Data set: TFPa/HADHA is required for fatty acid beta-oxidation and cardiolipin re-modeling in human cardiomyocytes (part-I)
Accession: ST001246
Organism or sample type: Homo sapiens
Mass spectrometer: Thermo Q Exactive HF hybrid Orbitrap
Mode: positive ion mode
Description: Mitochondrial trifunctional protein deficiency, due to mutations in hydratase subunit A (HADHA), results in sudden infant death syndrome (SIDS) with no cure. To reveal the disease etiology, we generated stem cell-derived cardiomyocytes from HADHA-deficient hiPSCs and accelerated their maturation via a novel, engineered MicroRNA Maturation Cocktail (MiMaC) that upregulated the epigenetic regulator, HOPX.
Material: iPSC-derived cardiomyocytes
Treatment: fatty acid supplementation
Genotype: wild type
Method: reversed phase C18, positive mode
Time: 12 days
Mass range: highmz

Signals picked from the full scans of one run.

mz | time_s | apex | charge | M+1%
1579.9312 | 593 | 8.0e4 | 1 | 97
1504.0241 | 594 | 3.7e5 | 1 | 87
1730.4484 | 594 | 2.5e5 | 1 | 124
1527.0084 | 594 | 1.8e5 | - | -
1522.9752 | 594 | 1.8e5 | - | -
1459.0383 | 594 | 9.0e4 | - | -
1581.9359 | 594 | 6.1e4 | - | -
1603.3875 | 594 | 4.8e4 | - | -
1637.8875 | 594 | 4.4e4 | - | -
1639.8918 | 594 | 4.3e4 | - | -
1663.9038 | 594 | 4.0e4 | - | -
1664.9090 | 594 | 4.6e4 | - | -
1502.0849 | 594 | 4.1e4 | - | -
1607.9531 | 595 | 6.1e4 | - | -
1278.3545 | 595 | 4.1e5 | - | -
1276.3550 | 595 | 3.1e5 | - | -
1526.0036 | 595 | 2.1e5 | - | -
1756.4640 | 595 | 1.6e5 | 1 | 120
1629.4048 | 595 | 1.3e5 | 1 | 57
1304.3669 | 595 | 5.8e4 | - | -
1665.9107 | 595 | 4.6e4 | 1 | 69
1277.3555 | 595 | 3.6e5 | - | -
1279.3539 | 595 | 3.0e5 | 1 | 65
1548.9927 | 595 | 1.5e5 | 1 | 57
1628.4010 | 595 | 1.2e5 | - | -
1305.3653 | 595 | 6.1e4 | 1 | 79
1303.3657 | 595 | 4.4e4 | - | -
1547.9890 | 596 | 1.6e5 | - | -
1605.9476 | 596 | 7.5e4 | 1 | 105
1318.3811 | 596 | 3.5e4 | 1 | 102
1680.4334 | 597 | 2.7e5 | 1 | 111
1654.4176 | 597 | 1.9e5 | 1 | 121
1508.0583 | 597 | 1.3e5 | 1 | 82
1525.0860 | 597 | 1.3e5 | 1 | 74
1530.0395 | 597 | 1.1e5 | 1 | 93
1683.4430 | 597 | 7.6e4 | - | -
1552.0216 | 597 | 6.4e4 | 1 | 95
1574.0060 | 597 | 4.7e4 | 1 | 92
1241.9889 | 597 | 4.1e4 | 1 | 87
1682.4399 | 598 | 1.9e5 | - | -
1783.4831 | 598 | 1.7e5 | - | -
1527.0965 | 598 | 4.5e4 | - | -
1586.3890 | 598 | 4.2e4 | 1 | 109
1808.4962 | 599 | 1.2e5 | 1 | 125
1268.0043 | 599 | 4.6e4 | 1 | 84
1612.4045 | 599 | 4.3e4 | 1 | 115
1753.5278 | 600 | 3.9e4 | 1 | 129
1550.3101 | 600 | 3.6e4 | 1 | 114
1727.5117 | 600 | 3.6e4 | 1 | 131
1363.2053 | 601 | 3.6e4 | 1 | 97
1368.1603 | 602 | 1.1e5 | 1 | 108
1294.0206 | 602 | 3.8e4 | 1 | 95
1834.5125 | 603 | 1.1e5 | 1 | 121
1886.5408 | 605 | 5.2e4 | - | -
1860.5286 | 606 | 8.5e4 | 1 | 127
1887.5433 | 606 | 6.4e4 | 1 | 71
1450.9785 | 608 | 5.6e4 | - | -
1427.9945 | 609 | 8.9e4 | 1 | 86
1449.9742 | 609 | 5.8e4 | - | -
1471.9575 | 609 | 5.1e4 | 1 | 87
1498.9749 | 611 | 4.9e4 | - | -
1497.9712 | 611 | 6.4e4 | - | -
1886.5413 | 611 | 5.0e4 | - | -
1476.9931 | 611 | 6.6e4 | - | -
1454.0094 | 612 | 1.5e5 | 1 | 79
1406.0124 | 612 | 1.1e5 | 1 | 86
1865.5510 | 612 | 8.8e4 | - | -
1861.5313 | 612 | 7.6e4 | - | -
1242.1125 | 612 | 7.0e4 | 1 | 106
1502.0035 | 612 | 7.0e4 | 1 | 94
1862.5406 | 612 | 2.4e5 | - | -
1432.0272 | 612 | 1.8e5 | 1 | 84
1449.0541 | 612 | 1.6e5 | 1 | 85
1480.0239 | 612 | 1.4e5 | 1 | 84
1269.1309 | 612 | 1.3e5 | 1 | 48
1423.0397 | 612 | 9.5e4 | 1 | 79
1887.5457 | 612 | 6.5e4 | 1 | 160
1809.4970 | 612 | 5.6e4 | - | -
1523.9864 | 612 | 5.3e4 | 1 | 91
1863.5445 | 613 | 2.8e5 | 1 | 66
1268.1275 | 613 | 1.3e5 | - | -
1835.5123 | 613 | 7.1e4 | - | -
1451.0627 | 613 | 6.0e4 | - | -
1808.4888 | 613 | 4.1e4 | - | -
1891.5665 | 613 | 3.4e4 | - | -
1507.0425 | 614 | 5.3e4 | 1 | 82
1351.3730 | 614 | 3.9e5 | 1 | 103
1732.4628 | 614 | 3.1e5 | 1 | 130
1350.3725 | 614 | 2.9e5 | - | -
1458.0418 | 614 | 2.2e5 | 1 | 78
1475.0690 | 614 | 1.9e5 | 1 | 81
1780.5427 | 614 | 1.2e5 | 1 | 68
1484.0562 | 614 | 1.2e5 | 1 | 81
1753.5239 | 614 | 7.9e4 | 1 | 118
1378.3835 | 614 | 5.2e4 | 1 | 111
1831.5689 | 614 | 5.2e4 | 1 | 111
1377.3834 | 614 | 3.6e4 | - | -
1263.1719 | 614 | 3.5e4 | 1 | 92
1501.0837 | 614 | 1.1e5 | 1 | 76
1806.5582 | 614 | 9.6e4 | - | -
1506.0375 | 614 | 6.5e4 | - | -
1843.4542 | 614 | 3.8e4 | 1 | 98
1869.4730 | 614 | 3.5e4 | 1 | 104
1294.1426 | 615 | 1.4e5 | 1 | 94
1779.5412 | 615 | 9.1e4 | - | -
1805.5554 | 615 | 7.4e4 | - | -
1807.5606 | 615 | 6.6e4 | 1 | 38
1503.0986 | 615 | 3.9e4 | 1 | 23
1656.4302 | 615 | 1.2e5 | 1 | 114
1510.0719 | 615 | 3.5e4 | 1 | 88
1289.1883 | 615 | 4.8e4 | 1 | 113
1315.2033 | 616 | 1.5e5 | - | -
1703.5088 | 616 | 4.7e4 | 1 | 128
1582.4065 | 616 | 4.4e4 | 1 | 42
1677.4950 | 616 | 3.7e4 | 1 | 113
1450.2787 | 617 | 1.5e5 | 1 | 103
1316.2066 | 617 | 1.5e5 | 1 | 49
1601.4604 | 617 | 3.6e4 | 1 | 118
1320.1584 | 617 | 3.7e5 | 1 | 104
1606.4157 | 617 | 2.8e5 | 1 | 106
1580.4047 | 617 | 6.0e4 | 1 | 127
1729.5252 | 617 | 4.4e4 | - | -
1476.2945 | 618 | 1.9e5 | 1 | 104
1217.9873 | 618 | 4.3e4 | 1 | 82
1502.3097 | 619 | 1.3e5 | 1 | 106
1627.4766 | 619 | 8.6e4 | 1 | 122
1730.5288 | 619 | 5.4e4 | - | -
1346.1736 | 619 | 4.3e4 | 1 | 98
1716.4668 | 619 | 3.9e4 | - | -
1244.0019 | 620 | 7.8e4 | 1 | 91
1528.3246 | 620 | 5.7e4 | 1 | 123
1717.4668 | 620 | 4.9e4 | 1 | 55
1716.4934 | 620 | 4.7e4 | - | -
1653.4909 | 620 | 2.5e5 | 1 | 124
1755.5396 | 620 | 7.8e4 | 1 | 139
1700.4365 | 620 | 6.7e4 | 1 | 110
1609.3757 | 620 | 4.8e4 | 1 | 50
1800.3746 | 620 | 4.2e4 | 1 | 99
1781.5605 | 620 | 5.7e4 | - | -
1742.4204 | 621 | 5.8e4 | 1 | 119
1830.3906 | 621 | 5.1e4 | 1 | 61
1471.0355 | 621 | 5.9e4 | 1 | 77
1768.4251 | 622 | 1.4e5 | 1 | 125
1752.4622 | 622 | 9.3e4 | 1 | 123
1782.5585 | 622 | 8.4e4 | - | -
1726.4495 | 622 | 8.4e4 | 1 | 122
1743.4071 | 622 | 8.3e4 | - | -
1271.0229 | 622 | 5.8e4 | - | -
1826.3884 | 622 | 5.2e4 | 1 | 149
1527.0984 | 622 | 4.9e4 | 1 | 74
1499.0656 | 622 | 4.9e4 | - | -
1710.7415 | 622 | 4.9e4 | 1 | 117
1497.0517 | 622 | 4.3e4 | 1 | 74
1470.0220 | 622 | 4.0e4 | - | -
1807.5650 | 622 | 4.0e4 | 1 | 147
1910.3614 | 622 | 4.0e4 | 1 | 139
1635.3880 | 622 | 3.7e4 | 1 | 69
1794.4480 | 622 | 1.6e5 | 1 | 128
1852.4062 | 622 | 7.6e4 | 1 | 151
1780.4864 | 622 | 6.4e4 | - | -
1856.4126 | 622 | 6.1e4 | 1 | 75
1906.4300 | 622 | 4.4e4 | - | -
1914.3659 | 622 | 4.3e4 | 1 | 68
1742.5126 | 622 | 4.0e4 | - | -
1737.6284 | 623 | 6.1e4 | 1 | 56
1737.7682 | 623 | 5.9e4 | - | -
1804.4902 | 623 | 5.2e4 | 1 | 139
1813.5275 | 623 | 4.0e5 | - | -
1820.4662 | 623 | 1.2e5 | 1 | 155
1855.4084 | 623 | 8.1e4 | - | -
1778.4791 | 623 | 7.1e4 | 1 | 125
1882.4285 | 623 | 5.1e4 | 1 | 81
1939.3839 | 623 | 5.0e4 | 1 | 90
1469.0181 | 623 | 4.9e4 | - | -
1908.4492 | 623 | 3.9e4 | - | -
1763.7875 | 623 | 3.9e4 | - | -
1878.4286 | 623 | 7.3e4 | 1 | 124
1913.3704 | 623 | 5.6e4 | - | -
1846.4828 | 623 | 5.6e4 | - | -
1849.4917 | 623 | 5.3e4 | - | -
1834.5871 | 623 | 4.8e4 | - | -
1799.4594 | 623 | 4.2e4 | - | -
1760.5804 | 624 | 1.6e5 | - | -
1906.4490 | 624 | 5.7e4 | - | -
1783.5693 | 624 | 2.7e5 | 1 | 126
1847.4873 | 624 | 8.6e4 | 1 | 92
1881.4288 | 624 | 7.8e4 | - | -
1938.3867 | 624 | 5.1e4 | - | -
1965.3959 | 624 | 3.5e4 | - | -
1833.5904 | 624 | 3.5e4 | - | -
1839.5439 | 624 | 3.5e5 | - | -
1890.5771 | 624 | 7.6e4 | 1 | 130
1809.5841 | 624 | 7.0e4 | - | -
1864.5573 | 625 | 1.6e5 | 1 | 122
1270.0182 | 625 | 6.2e4 | - | -
1907.4458 | 625 | 4.0e4 | - | -
1904.4298 | 625 | 3.6e4 | 1 | 125
1964.4055 | 625 | 3.8e4 | - | -
1580.3559 | 625 | 5.2e4 | - | -
1642.4508 | 625 | 3.9e4 | 1 | 117
1296.0346 | 626 | 6.0e4 | 1 | 98
1581.3589 | 626 | 5.6e4 | 1 | 57
1606.3719 | 626 | 4.5e4 | 1 | 128
1669.4725 | 626 | 4.0e4 | - | -
1425.3935 | 630 | 2.6e5 | 1 | 120
1424.3924 | 630 | 1.8e5 | - | -
1452.4017 | 630 | 4.1e4 | 1 | 121
1724.4978 | 630 | 3.9e4 | 1 | 112
1752.5216 | 631 | 3.5e4 | - | -
1750.5133 | 632 | 4.8e4 | 1 | 119
1776.5299 | 632 | 4.7e4 | 1 | 114
1835.6045 | 633 | 7.9e4 | 1 | 135
1809.5897 | 633 | 6.6e4 | 1 | 140
1861.6198 | 634 | 5.3e4 | 1 | 142
1747.5209 | 634 | 4.1e4 | 1 | 66
1892.5897 | 635 | 2.6e5 | 1 | 128
1918.6060 | 635 | 5.7e4 | - | -
1919.6099 | 636 | 7.3e4 | - | -
1920.6135 | 637 | 5.2e4 | - | -
1789.5314 | 639 | 2.7e5 | - | -
1823.5541 | 639 | 7.3e4 | 1 | 71
1322.0548 | 639 | 4.0e4 | 1 | 101
1796.5345 | 640 | 9.1e4 | 1 | 121
1771.5219 | 640 | 8.5e4 | 1 | 93
1809.5900 | 640 | 7.6e4 | 1 | 139
1835.6037 | 640 | 7.8e4 | 1 | 120
1220.0029 | 641 | 5.9e4 | 1 | 83
1707.5450 | 641 | 9.5e4 | 1 | 125
1246.0175 | 641 | 8.9e4 | 1 | 102
1668.4686 | 641 | 5.0e4 | 1 | 113
1759.5694 | 641 | 4.0e5 | 1 | 118
1817.5563 | 641 | 3.9e5 | - | -
1733.5560 | 641 | 3.4e5 | 1 | 114
1720.5034 | 641 | 1.9e5 | 1 | 119
1785.5862 | 641 | 1.7e5 | 1 | 141
1694.4876 | 641 | 1.6e5 | 1 | 116
1746.5112 | 641 | 1.1e5 | - | -
1678.4492 | 641 | 7.6e4 | 1 | 116
1822.4764 | 641 | 7.3e4 | - | -
1864.3612 | 641 | 3.5e4 | 1 | 103
1804.4045 | 642 | 4.1e4 | 1 | 122
1480.3255 | 642 | 4.1e5 | 1 | 113
1704.4664 | 642 | 1.0e5 | 1 | 128
1749.4449 | 642 | 9.6e4 | 1 | 70
1812.6051 | 642 | 8.9e4 | - | -
1831.4236 | 642 | 7.7e4 | - | -
1688.7577 | 642 | 6.4e4 | 1 | 106
1833.4249 | 642 | 5.8e4 | 1 | 81
1663.7403 | 642 | 4.6e4 | - | -
1747.4467 | 642 | 1.5e5 | - | -
1689.2269 | 643 | 3.9e4 | - | -
1454.3104 | 643 | 7.4e4 | 1 | 113
1890.3794 | 643 | 3.9e4 | 1 | 102
1772.4550 | 644 | 2.0e5 | 1 | 108
1730.4822 | 644 | 1.2e5 | 1 | 110
1706.4730 | 644 | 9.1e4 | 1 | 37
1832.4226 | 644 | 7.8e4 | - | -
1532.3566 | 645 | 3.9e5 | 1 | 98
1298.1724 | 645 | 3.7e5 | 1 | 104
1798.4759 | 645 | 1.9e5 | 1 | 129
1824.4960 | 645 | 1.6e5 | 1 | 155
1756.4951 | 645 | 1.3e5 | 1 | 103
1302.2054 | 645 | 1.1e5 | 1 | 100
1732.4888 | 645 | 1.1e5 | - | -
1782.5093 | 645 | 9.7e4 | 1 | 137
1267.2010 | 645 | 9.4e4 | 1 | 108
1276.1912 | 645 | 9.4e4 | 1 | 84
1809.5300 | 645 | 7.7e4 | - | -
1948.7766 | 645 | 6.8e4 | 1 | 158
1714.2343 | 645 | 5.5e4 | - | -
1974.7894 | 645 | 5.5e4 | 1 | 136
1830.4189 | 645 | 5.1e4 | - | -
1856.4342 | 645 | 5.0e4 | 1 | 170
1915.4026 | 645 | 4.3e4 | 1 | 114
1716.7886 | 645 | 4.1e4 | - | -
1451.9929 | 645 | 3.9e4 | 1 | 84
1741.8095 | 645 | 6.2e4 | - | -
1922.7557 | 645 | 5.0e4 | 1 | 136
1366.4246 | 645 | 4.7e4 | 1 | 70
1771.5584 | 646 | 1.6e5 | - | -
1558.3715 | 646 | 1.4e5 | 1 | 107
1765.6091 | 646 | 1.3e5 | - | -
1851.5174 | 646 | 1.2e5 | 1 | 102
1345.2509 | 646 | 8.0e4 | 1 | 109
1301.1839 | 646 | 7.4e4 | - | -
1810.5329 | 646 | 7.3e4 | - | -
1272.1569 | 646 | 6.8e4 | 1 | 85
1882.4542 | 646 | 5.8e4 | 1 | 134
1943.4202 | 646 | 5.7e4 | - | -
1328.2067 | 646 | 3.5e4 | - | -
1501.4092 | 646 | 4.1e5 | 1 | 76
1498.4100 | 646 | 2.9e5 | - | -
1968.4334 | 646 | 5.2e4 | - | -
1911.4749 | 647 | 4.5e4 | - | -
1850.5106 | 647 | 7.1e4 | - | -
1808.5240 | 647 | 6.1e4 | - | -
1505.4051 | 647 | 5.1e4 | - | -
1584.3879 | 647 | 4.3e4 | 1 | 125
1671.4875 | 647 | 3.5e4 | - | -
1748.5315 | 647 | 2.6e5 | 1 | 108
1774.5489 | 647 | 2.0e5 | 1 | 124
1813.6167 | 647 | 1.8e5 | 1 | 130
1895.6103 | 647 | 7.1e4 | - | -
1272.0352 | 647 | 7.1e4 | 1 | 74
1350.2056 | 647 | 5.6e4 | 1 | 94
1969.4349 | 647 | 4.5e4 | - | -
1908.4744 | 647 | 4.4e4 | 1 | 165
1834.5385 | 647 | 3.9e4 | 1 | 121
1912.4785 | 647 | 3.8e4 | 1 | 72
1944.4186 | 647 | 3.8e4 | - | -
1722.5153 | 648 | 1.5e5 | 1 | 146
1800.5680 | 648 | 1.0e5 | 1 | 136
1696.4999 | 648 | 7.3e4 | 1 | 136
1854.5217 | 648 | 4.3e4 | - | -
1526.4195 | 648 | 3.8e4 | 1 | 118
1298.0507 | 649 | 7.3e4 | 1 | 95
1672.5008 | 651 | 4.4e4 | 1 | 109
1325.0710 | 651 | 3.8e4 | - | -
1844.5890 | 652 | 3.3e5 | 1 | 126
1698.5140 | 652 | 7.5e4 | 1 | 120
1840.6386 | 652 | 5.3e4 | 1 | 67
1324.0675 | 652 | 4.4e4 | - | -
1759.5748 | 653 | 1.7e5 | 1 | 114
1733.5573 | 653 | 5.3e4 | 1 | 116
1785.5905 | 653 | 3.0e5 | 1 | 115
1726.5886 | 653 | 1.6e5 | 1 | 116
1724.5325 | 653 | 1.3e5 | 1 | 128
1761.5824 | 653 | 1.3e5 | - | -
1665.5343 | 653 | 7.0e4 | 1 | 104
1700.5244 | 653 | 5.0e4 | - | -
1266.0699 | 653 | 5.0e4 | - | -
1707.5390 | 653 | 3.7e4 | - | -
1750.5489 | 655 | 2.1e5 | 1 | 121
1691.5484 | 655 | 1.9e5 | 1 | 115
1811.6067 | 655 | 1.7e5 | 1 | 125
1717.5642 | 655 | 1.2e5 | 1 | 116
1265.0663 | 655 | 6.5e4 | - | -
1630.4895 | 655 | 4.1e4 | 1 | 98
1837.6259 | 655 | 4.0e4 | 1 | 127
1682.5223 | 655 | 9.1e4 | 1 | 118
1656.5059 | 655 | 8.5e4 | - | -
1708.5412 | 655 | 5.8e4 | 1 | 94
1684.5296 | 656 | 6.8e4 | - | -
1806.5789 | 656 | 3.8e4 | 1 | 77
1776.5645 | 656 | 2.6e5 | 1 | 122
1870.6062 | 656 | 1.8e5 | 1 | 133
1802.5793 | 656 | 1.6e5 | 1 | 120
1896.6224 | 656 | 1.5e5 | 1 | 130
1657.5096 | 656 | 1.0e5 | 1 | 62
1829.5986 | 656 | 6.6e4 | 1 | 62
1922.6384 | 656 | 6.0e4 | 1 | 133
1828.5933 | 657 | 6.5e4 | - | -
1826.5820 | 657 | 3.8e4 | - | -
1827.5846 | 658 | 5.2e4 | - | -
1300.1936 | 660 | 6.9e4 | 1 | 91
1573.4343 | 661 | 1.5e5 | 1 | 121
1572.4334 | 661 | 9.4e4 | - | -
1828.5986 | 664 | 4.5e4 | - | -
1768.5534 | 664 | 1.7e5 | 1 | 133
1846.6031 | 664 | 1.2e5 | 1 | 110
1802.5803 | 664 | 6.3e4 | - | -
1872.6215 | 664 | 6.2e4 | 1 | 113
1829.6029 | 664 | 5.4e4 | 1 | 88
1794.5689 | 664 | 2.8e5 | 1 | 131
1820.5824 | 664 | 1.8e5 | 1 | 137
1804.5875 | 664 | 1.5e5 | - | -
1248.0341 | 664 | 1.1e5 | 1 | 88
1750.5483 | 664 | 8.5e4 | 1 | 118
1776.5628 | 664 | 8.0e4 | - | -
1789.6216 | 664 | 5.7e4 | 1 | 143
1764.6092 | 664 | 4.5e4 | - | -
1724.5321 | 664 | 4.3e4 | 1 | 94
1815.6319 | 664 | 4.2e4 | 1 | 138
1275.0519 | 665 | 1.2e5 | 1 | 43
1752.5606 | 665 | 2.9e5 | 1 | 107
1778.5807 | 666 | 3.2e5 | 1 | 107
1805.6031 | 666 | 1.8e5 | 1 | 59
1777.5716 | 666 | 1.0e5 | - | -
1899.6405 | 666 | 4.4e4 | - | -
1734.5118 | 666 | 6.1e4 | - | -
1860.4677 | 666 | 4.3e4 | - | -
1687.5696 | 666 | 3.8e5 | 1 | 126
1761.5328 | 666 | 1.3e5 | - | -
1802.5004 | 666 | 7.5e4 | 1 | 172
1862.4729 | 666 | 6.8e4 | - | -
1887.4927 | 666 | 6.5e4 | - | -
1744.8322 | 666 | 4.4e4 | 1 | 118
1920.4297 | 666 | 3.7e4 | 1 | 98
1805.5825 | 666 | 1.5e5 | - | -
1828.5210 | 666 | 1.0e5 | - | -
1735.5149 | 666 | 9.1e4 | 1 | 60
1831.5072 | 666 | 6.9e4 | - | -
1807.6103 | 666 | 5.4e4 | - | -
1890.4941 | 666 | 5.2e4 | 1 | 59
1838.5740 | 666 | 4.0e4 | - | -
1770.8494 | 666 | 3.9e4 | 1 | 116
1719.8090 | 666 | 3.6e4 | - | -
1795.6363 | 667 | 7.2e4 | - | -
1888.4915 | 667 | 8.1e4 | 1 | 80
1812.5547 | 667 | 6.8e4 | 1 | 131
